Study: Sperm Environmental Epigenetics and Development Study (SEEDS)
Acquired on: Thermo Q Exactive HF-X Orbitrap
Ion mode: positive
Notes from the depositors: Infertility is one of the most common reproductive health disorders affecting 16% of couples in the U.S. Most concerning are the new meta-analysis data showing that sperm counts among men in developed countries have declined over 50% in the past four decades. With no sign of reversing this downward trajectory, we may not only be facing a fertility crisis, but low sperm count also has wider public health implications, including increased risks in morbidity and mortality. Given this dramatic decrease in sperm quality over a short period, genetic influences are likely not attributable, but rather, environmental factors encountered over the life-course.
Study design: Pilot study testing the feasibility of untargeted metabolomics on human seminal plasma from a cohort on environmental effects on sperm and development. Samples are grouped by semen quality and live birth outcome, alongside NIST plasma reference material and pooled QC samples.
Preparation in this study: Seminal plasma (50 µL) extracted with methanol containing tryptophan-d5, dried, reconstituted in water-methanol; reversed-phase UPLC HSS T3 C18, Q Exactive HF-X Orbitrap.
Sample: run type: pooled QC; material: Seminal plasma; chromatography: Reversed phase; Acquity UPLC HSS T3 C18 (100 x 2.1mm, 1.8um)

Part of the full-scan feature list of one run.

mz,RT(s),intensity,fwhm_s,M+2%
273.1847,637,1.5e6,21,-
407.2403,637,1.4e6,7,-
211.1304,637,1.2e6,6,-
391.1790,638,1.2e7,6,-
257.1534,638,9.0e6,6,-
353.2320,638,6.1e6,6,-
275.1640,638,4.8e6,6,-
271.2055,638,4.8e6,6,-
423.2053,638,4.7e6,6,-
289.2160,638,4.6e6,6,-
389.1409,638,4.5e6,6,-
420.1592,638,4.0e6,6,-
409.1518,638,2.7e6,4,-
437.1847,638,2.6e6,6,-
397.1961,638,2.6e6,6,-
394.2586,638,2.6e6,6,-
93.8018,638,2.4e6,6,-
281.1899,638,2.4e6,6,-
407.1514,638,2.2e6,4,-
271.1691,638,2.0e6,10,-
201.1274,638,1.7e6,6,-
159.1169,638,1.4e6,7,-
305.1720,638,1.2e6,4,-
117.0700,638,1.1e6,7,-
247.1692,638,8.0e5,9,-
166.9849,640,2.5e7,6,-
173.0289,640,1.6e7,6,-
275.2005,640,3.8e6,6,-
347.1827,640,3.2e6,4,-
498.2852,641,1.0e7,6,-
337.2370,641,8.6e5,10,-
225.1097,643,1.8e7,6,-
419.2404,643,6.1e6,5,-
125.0962,643,1.2e6,7,-
325.2160,643,1.2e6,8,-
157.1224,643,8.6e5,9,-
407.2403,646,1.8e7,6,-
173.0289,646,1.7e7,20,-
134.9965,646,7.9e6,11,-
392.2429,646,1.4e6,5,-
97.1012,646,8.9e5,30,-
118.1227,647,2.6e7,21,-
134.1176,647,1.5e7,143,-
367.2089,647,1.3e6,8,-
407.1514,649,1.1e7,6,49
397.1960,649,9.1e6,6,-
271.2054,649,9.0e6,6,-
275.1639,649,8.7e6,6,-
498.2850,649,8.0e6,6,-
257.1534,649,7.2e6,6,-
281.1898,649,6.4e6,6,-
289.2160,649,6.4e6,6,-
349.2371,649,5.0e6,7,-
331.2265,649,4.8e6,6,-
386.1993,649,3.2e6,4,-
91.0543,649,3.2e6,6,-
420.1592,649,3.0e6,4,-
129.0700,649,2.4e6,6,-
107.0492,649,2.3e6,6,-
388.1330,649,2.2e6,7,-
406.1436,649,2.2e6,7,-
143.0856,649,2.1e6,4,-
201.1273,649,1.9e6,6,-
131.0856,649,1.7e6,6,-
107.0856,649,1.7e6,6,-
145.1013,649,1.7e6,6,-
171.1168,649,1.7e6,4,-
105.0699,649,1.7e6,6,-
389.1413,649,1.6e6,4,-
117.0699,649,1.5e6,8,-
128.0621,649,1.4e6,4,-
187.1118,649,1.3e6,4,-
239.1429,649,1.2e6,7,-
205.1223,649,1.2e6,4,-
133.0649,649,1.2e6,6,-
159.1169,649,1.1e6,6,-
157.1013,649,1.1e6,4,-
163.1118,649,1.1e6,11,-
185.1325,649,1.1e6,7,-
141.0700,649,1.1e6,7,-
115.0543,649,1.0e6,4,-
377.2304,649,1.0e6,4,-
359.2216,649,9.6e5,6,-
169.1012,649,8.7e5,7,-
183.1169,649,8.3e5,6,-
347.1827,650,5.8e6,6,-
307.1903,650,2.2e6,6,-
289.1797,650,2.1e6,6,-
221.1148,650,1.6e6,6,-
417.2247,650,1.6e6,9,-
168.9804,652,1.3e7,65,-
182.0236,652,1.0e7,39,-
446.2902,652,2.7e6,15,-
393.2247,653,3.4e6,6,-
405.2250,653,1.8e6,9,-
237.1097,653,1.3e6,6,-
151.0053,655,1.8e7,11,-
120.9795,655,1.5e7,39,-
134.9965,655,8.0e6,8,-
407.2404,655,5.1e6,6,-
367.2478,655,1.7e6,5,-
500.3009,655,1.6e6,8,-
223.1304,655,1.4e6,14,-
209.1512,655,1.3e6,8,-
419.2404,656,2.7e7,5,-
241.1410,656,1.4e7,6,-
361.2372,656,1.3e7,5,-
343.2267,656,1.0e7,5,-
379.2478,656,7.6e6,5,-
209.1148,656,7.5e6,6,-
187.1330,656,5.2e6,6,-
325.2161,656,4.4e6,5,-
109.1013,656,4.1e6,8,-
349.1984,658,1.5e7,9,-
375.2141,658,1.2e7,8,-
435.2056,658,4.5e6,5,-
273.1848,658,3.0e6,6,-
268.1882,661,2.2e6,6,-
360.2533,661,1.6e6,5,-
236.1621,661,1.5e6,6,-
163.0754,661,1.4e6,14,-
421.2560,664,5.6e6,6,-
345.2423,664,3.9e6,6,-
179.1044,664,3.2e6,6,-
139.1118,664,2.5e6,14,-
381.2635,664,2.0e6,6,-
363.2529,664,1.5e6,6,-
157.1224,664,1.2e6,8,-
480.2748,664,1.2e6,8,-
88.9910,664,1.0e6,170,-
163.9767,666,2.4e7,114,-
151.0054,666,1.8e7,11,-
134.9966,666,8.1e6,20,-
163.1118,666,4.3e6,6,-
168.0080,666,1.6e6,361,-
245.9852,666,1.5e6,135,-
116.9840,666,1.2e6,23,-
261.1097,667,1.3e7,6,-
197.1149,667,2.4e6,8,-
273.1849,669,3.0e6,6,-
237.1462,670,5.7e6,6,-
419.2405,670,2.2e6,9,-
229.1588,670,1.9e6,6,-
349.1887,670,1.8e6,6,-
145.0650,670,1.4e6,6,-
201.1639,670,1.1e6,6,-
223.0960,670,1.0e6,6,-
133.0649,670,9.6e5,8,-
145.0496,670,9.6e5,29,-
245.0785,672,4.9e6,5,-
149.0233,672,3.9e6,6,-
163.0391,672,1.6e6,8,-
181.0496,672,1.4e6,8,-
169.1203,672,8.0e5,6,-
399.2141,675,8.3e6,14,-
359.2216,675,3.7e6,15,-
209.1537,675,1.2e6,6,-
291.1954,677,2.1e7,5,-
273.1848,677,1.7e7,5,-
91.0543,677,3.2e6,12,-
377.2299,677,2.3e6,8,-
263.2005,677,2.3e6,12,-
303.1566,677,2.2e6,8,-
301.2161,677,1.5e6,6,-
119.0857,677,1.4e6,6,-
422.2902,677,1.2e6,9,-
135.0805,677,1.1e6,8,-
417.2248,677,8.1e5,9,-
165.0911,677,8.1e5,7,-
239.1254,678,2.2e7,4,-
249.1849,678,1.2e7,6,-
231.1744,678,9.5e6,4,-
213.1461,678,6.6e6,6,-
159.1170,678,3.7e6,6,-
177.1275,678,3.6e6,4,-
135.1169,678,1.8e6,6,-
203.1796,678,1.4e6,7,-
93.0700,678,1.1e6,10,-
149.1326,678,9.8e5,7,-
245.0784,681,1.8e7,4,-
149.0233,681,4.5e6,7,-
177.0547,681,2.7e6,4,-
341.2110,681,2.1e6,9,-
163.0391,681,2.0e6,7,-
223.0966,681,1.9e6,4,-
239.1617,682,1.1e7,8,-
397.1897,682,8.2e6,5,-
247.1692,682,7.6e6,5,-
129.0700,682,6.3e6,5,-
213.1638,682,5.8e6,5,-
131.0857,682,5.0e6,5,-
255.1742,682,3.9e6,9,-
371.1822,682,3.7e6,6,-
189.0911,682,2.5e6,9,-
117.0700,682,2.4e6,6,-
143.0857,682,2.3e6,5,-
105.0700,682,2.3e6,6,-
133.1013,682,2.0e6,9,-
145.1013,682,1.9e6,6,-
181.0496,682,1.6e6,7,-
